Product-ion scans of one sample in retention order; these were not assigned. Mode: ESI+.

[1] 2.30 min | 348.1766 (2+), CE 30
# major, 20-100%
86.096; 148.060; 173.128; 201.123
# moderate, 5-20%
120.065; 130.050; 183.113; 217.081; 229.118; 261.144

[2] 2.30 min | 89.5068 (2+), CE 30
# major, 20-100%
77.999; 87.004; 113.964
# moderate, 5-20%
42.034; 44.050; 68.994; 82.997; 89.507; 98.512; 131.974

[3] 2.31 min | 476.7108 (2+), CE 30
# major, 20-100%
157.133; 185.129; 487.214
# moderate, 5-20%
102.055; 129.102; 233.114; 390.199; 459.222; 488.220; 556.273

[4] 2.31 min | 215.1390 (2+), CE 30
# major, 20-100%
70.065; 72.081; 116.071; 215.139
# moderate, 5-20%
86.096; 187.144

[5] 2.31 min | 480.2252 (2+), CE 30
# major, 20-100%
101.071; 129.066; 129.102; 173.056; 294.653; 299.172; 414.197; 588.298; 589.301
# moderate, 5-20%
244.092

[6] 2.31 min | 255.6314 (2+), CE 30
# major, 20-100%
69.033; 70.065; 85.028; 86.096; 110.071; 116.070; 127.038; 166.060; 234.124; 251.150

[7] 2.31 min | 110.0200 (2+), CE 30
# major, 20-100%
77.999; 87.004; 89.507; 98.512; 113.964
# moderate, 5-20%
68.993; 78.500; 131.974
# minor, 0-5%
87.505

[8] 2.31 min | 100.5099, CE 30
# major, 20-100%
100.076
# minor, 0-5%
100.040

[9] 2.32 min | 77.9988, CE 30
# major, 20-100%
43.944; 51.165; 51.168; 77.999

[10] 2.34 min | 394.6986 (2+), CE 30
# major, 20-100%
86.060; 86.096; 143.118; 309.646; 310.147; 505.236; 618.284
# moderate, 5-20%
245.124; 448.214; 619.287

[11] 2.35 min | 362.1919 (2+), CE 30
# major, 20-100%
187.144
# moderate, 5-20%
86.096; 148.061; 215.139; 261.144

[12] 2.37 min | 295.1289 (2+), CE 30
# major, 20-100%
120.081
# moderate, 5-20%
148.060; 295.129

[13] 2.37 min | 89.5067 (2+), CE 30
# major, 20-100%
77.999; 87.004; 113.964
# moderate, 5-20%
42.034; 44.049; 68.993; 82.997; 89.507; 131.974
# minor, 0-5%
87.505

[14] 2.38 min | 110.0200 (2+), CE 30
# major, 20-100%
77.999; 87.004; 89.507; 98.512; 113.964
# moderate, 5-20%
68.993; 78.500; 131.974
# minor, 0-5%
87.505

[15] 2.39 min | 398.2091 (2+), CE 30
# major, 20-100%
155.082; 187.108; 189.087; 427.241; 455.236; 581.316; 609.311; 610.317
# moderate, 5-20%
244.129; 341.182

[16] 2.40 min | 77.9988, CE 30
# major, 20-100%
47.403; 70.354; 72.937; 77.999

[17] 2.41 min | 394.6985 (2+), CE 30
# major, 20-100%
86.060; 86.096; 143.118; 309.645; 310.147; 505.236; 618.283
# moderate, 5-20%
245.124; 448.214; 619.286

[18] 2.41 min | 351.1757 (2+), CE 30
# major, 20-100%
267.134; 315.155
# moderate, 5-20%
86.060; 101.071; 129.102; 143.118; 189.123; 221.127; 266.130; 297.144

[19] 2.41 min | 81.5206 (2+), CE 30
# major, 20-100%
49.499; 56.965; 58.505; 67.510; 70.013; 79.018
# moderate, 5-20%
42.034; 61.007; 62.990; 76.515

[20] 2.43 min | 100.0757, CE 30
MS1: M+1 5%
# major, 20-100%
100.076
# minor, 0-5%
88.004

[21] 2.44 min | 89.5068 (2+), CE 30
# major, 20-100%
77.999; 87.004; 113.964
# moderate, 5-20%
42.034; 44.049; 68.993; 82.997; 131.974
# minor, 0-5%
78.500

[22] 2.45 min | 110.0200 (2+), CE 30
# major, 20-100%
77.999; 87.004; 89.507; 98.512; 113.964
# moderate, 5-20%
68.993; 78.500; 131.974
# minor, 0-5%
87.505

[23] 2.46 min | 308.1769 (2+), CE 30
# major, 20-100%
86.060; 86.096; 129.103; 143.118; 171.077; 223.124; 332.192
# moderate, 5-20%
70.065; 84.081; 242.114

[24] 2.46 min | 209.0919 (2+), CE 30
# major, 20-100%
70.065; 84.044; 181.097; 209.092
# minor, 0-5%
86.097

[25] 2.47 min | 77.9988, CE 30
# major, 20-100%
46.738; 56.639; 67.575; 77.999

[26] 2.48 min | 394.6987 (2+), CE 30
# major, 20-100%
86.060; 86.096; 143.118; 309.646; 310.147; 505.237; 618.284
# moderate, 5-20%
448.214; 506.238; 619.288

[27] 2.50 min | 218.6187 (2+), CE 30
# major, 20-100%
120.081; 177.102; 232.140
# moderate, 5-20%
60.044; 70.065; 72.081; 74.060; 86.096; 132.102; 173.128

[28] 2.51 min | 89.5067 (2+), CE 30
# major, 20-100%
77.999; 87.004; 113.964
# moderate, 5-20%
42.034; 44.049; 68.993; 78.500; 82.997; 89.507; 131.974

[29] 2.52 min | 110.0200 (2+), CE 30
# major, 20-100%
77.999; 87.004; 89.507; 98.512; 113.964
# moderate, 5-20%
68.993; 131.974
# minor, 0-5%
78.500; 87.505

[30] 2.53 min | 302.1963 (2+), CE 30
# major, 20-100%
86.096; 202.107; 302.197
# moderate, 5-20%
70.065; 72.081; 84.081; 86.060; 129.102; 162.076; 189.123

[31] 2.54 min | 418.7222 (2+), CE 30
# major, 20-100%
127.086; 155.081; 201.086; 554.303; 611.325; 612.328; 682.363; 683.365
# moderate, 5-20%
173.092; 226.119

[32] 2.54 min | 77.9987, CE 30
# major, 20-100%
43.206; 72.937; 77.999

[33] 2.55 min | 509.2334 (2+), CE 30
# major, 20-100%
345.187; 442.205; 489.242; 586.256; 588.275; 675.310; 714.316; 732.327; 733.333
# moderate, 5-20%
145.061

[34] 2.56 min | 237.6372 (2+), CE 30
# major, 20-100%
72.081; 86.096; 129.102; 175.119; 192.102; 272.134; 288.203; 290.146; 403.230; 404.230

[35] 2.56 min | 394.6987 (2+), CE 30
# major, 20-100%
86.060; 86.096; 143.118; 309.646; 505.236; 618.284
# moderate, 5-20%
245.125; 310.147; 448.213; 619.287

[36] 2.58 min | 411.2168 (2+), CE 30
# major, 20-100%
127.087; 155.082; 667.351; 668.354
# moderate, 5-20%
129.102; 171.077; 266.113; 497.283; 554.304; 667.209

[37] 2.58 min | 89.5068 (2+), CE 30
# major, 20-100%
77.999; 87.004; 113.964
# moderate, 5-20%
42.034; 44.049; 68.993; 82.996; 89.507; 131.974
# minor, 0-5%
78.500

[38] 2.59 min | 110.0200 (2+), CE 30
# major, 20-100%
77.999; 87.004; 89.507; 98.512; 113.964
# moderate, 5-20%
68.993; 78.500; 131.974
# minor, 0-5%
87.505; 88.004

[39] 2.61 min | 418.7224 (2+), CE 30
# major, 20-100%
127.087; 155.082; 226.119; 554.304; 611.326; 612.329; 682.364; 683.368
# moderate, 5-20%
141.102; 329.192

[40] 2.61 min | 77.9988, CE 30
# major, 20-100%
55.352; 55.563

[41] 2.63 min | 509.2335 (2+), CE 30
# major, 20-100%
442.204; 586.258; 588.273; 675.307; 714.315; 732.328; 733.330
# moderate, 5-20%
145.062; 294.641; 345.188

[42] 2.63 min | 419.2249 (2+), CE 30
# major, 20-100%
127.087; 155.081; 226.119; 554.305; 611.326; 612.330; 682.363; 683.367
# moderate, 5-20%
141.102; 329.193

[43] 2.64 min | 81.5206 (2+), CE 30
# major, 20-100%
49.499; 56.965; 58.505; 67.510; 70.013; 79.018
# moderate, 5-20%
42.034; 61.007; 62.990; 88.023

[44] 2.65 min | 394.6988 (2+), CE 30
# major, 20-100%
86.060; 86.096; 143.118; 309.646; 310.147; 505.235; 618.285
# moderate, 5-20%
245.125; 448.213; 619.287

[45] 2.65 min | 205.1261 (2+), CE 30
# major, 20-100%
72.081; 84.081; 129.102
# moderate, 5-20%
55.054; 120.081; 136.076; 147.113; 263.150; 293.150; 310.174

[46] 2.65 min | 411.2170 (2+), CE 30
# major, 20-100%
127.087; 155.081; 667.352; 668.354
# moderate, 5-20%
86.060; 266.114; 497.282; 554.305; 650.331
# minor, 0-5%
128.090

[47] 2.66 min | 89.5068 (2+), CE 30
# major, 20-100%
77.999; 87.004; 113.964
# moderate, 5-20%
42.034; 44.049; 68.993; 78.500; 82.997; 89.507; 131.974

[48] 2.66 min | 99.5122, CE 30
# major, 20-100%
42.034; 43.018; 58.029; 69.034; 71.049; 72.045; 78.999; 82.065; 83.013; 88.004

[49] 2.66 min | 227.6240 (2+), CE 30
# major, 20-100%
70.065; 86.096; 110.071; 116.071; 195.087; 209.091
# moderate, 5-20%
181.096; 263.150; 266.125; 323.146

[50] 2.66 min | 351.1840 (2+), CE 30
# major, 20-100%
86.060; 86.096; 143.118; 266.129; 267.134; 315.155; 418.204; 531.253
# moderate, 5-20%
129.102; 266.631

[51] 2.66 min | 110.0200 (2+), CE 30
# major, 20-100%
77.999; 87.004; 89.507; 98.512; 113.964
# moderate, 5-20%
68.993; 78.500; 131.974
# minor, 0-5%
87.505; 88.004

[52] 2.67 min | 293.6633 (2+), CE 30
# major, 20-100%
70.065; 72.081; 84.081; 129.102
# moderate, 5-20%
86.096; 120.081; 186.124; 215.138; 297.155; 372.188

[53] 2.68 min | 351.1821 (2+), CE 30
# major, 20-100%
86.060; 86.096; 143.118; 266.130; 266.631; 267.134; 418.204; 531.252
# moderate, 5-20%
315.155; 532.252

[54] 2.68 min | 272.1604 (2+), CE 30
# major, 20-100%
70.065; 72.081; 86.096; 116.070; 143.118; 169.133; 173.092; 197.128; 215.139; 272.161

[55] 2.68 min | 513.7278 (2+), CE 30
# major, 20-100%
171.077; 260.124
# moderate, 5-20%
143.082; 147.076; 155.082; 261.127; 339.164; 454.197; 528.240; 639.268

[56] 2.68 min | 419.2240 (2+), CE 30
# major, 20-100%
127.087; 155.081; 554.305; 611.326; 612.329; 682.363; 683.366
# moderate, 5-20%
226.118; 329.193; 555.306

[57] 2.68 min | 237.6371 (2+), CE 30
# major, 20-100%
86.096; 129.102; 288.203
# moderate, 5-20%
70.065; 84.081; 102.055; 141.066; 268.140; 286.151; 417.245

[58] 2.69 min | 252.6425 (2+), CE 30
# major, 20-100%
60.044; 86.096; 288.203; 304.161; 417.244
# moderate, 5-20%
70.029; 70.065; 110.071; 129.102; 286.152

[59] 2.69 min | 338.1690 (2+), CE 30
# major, 20-100%
84.044; 86.096; 102.055; 130.050; 148.060; 241.082; 286.151; 371.240; 399.235; 500.282

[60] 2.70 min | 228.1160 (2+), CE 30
# major, 20-100%
69.070; 70.065; 86.096; 88.039; 110.071; 141.102; 166.086; 209.104; 211.118; 228.120

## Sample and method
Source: Lacticaseibacillus casei
Instrument: Thermo Orbitrap Exploris 120
This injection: method: positive ion mode, reversed phase; medium: MRS; genotype: evolved strain; time: 2 hours; treatment: hydrogen peroxide oxidative stress; material: bacterial cells; dose: 1.5 mM
Data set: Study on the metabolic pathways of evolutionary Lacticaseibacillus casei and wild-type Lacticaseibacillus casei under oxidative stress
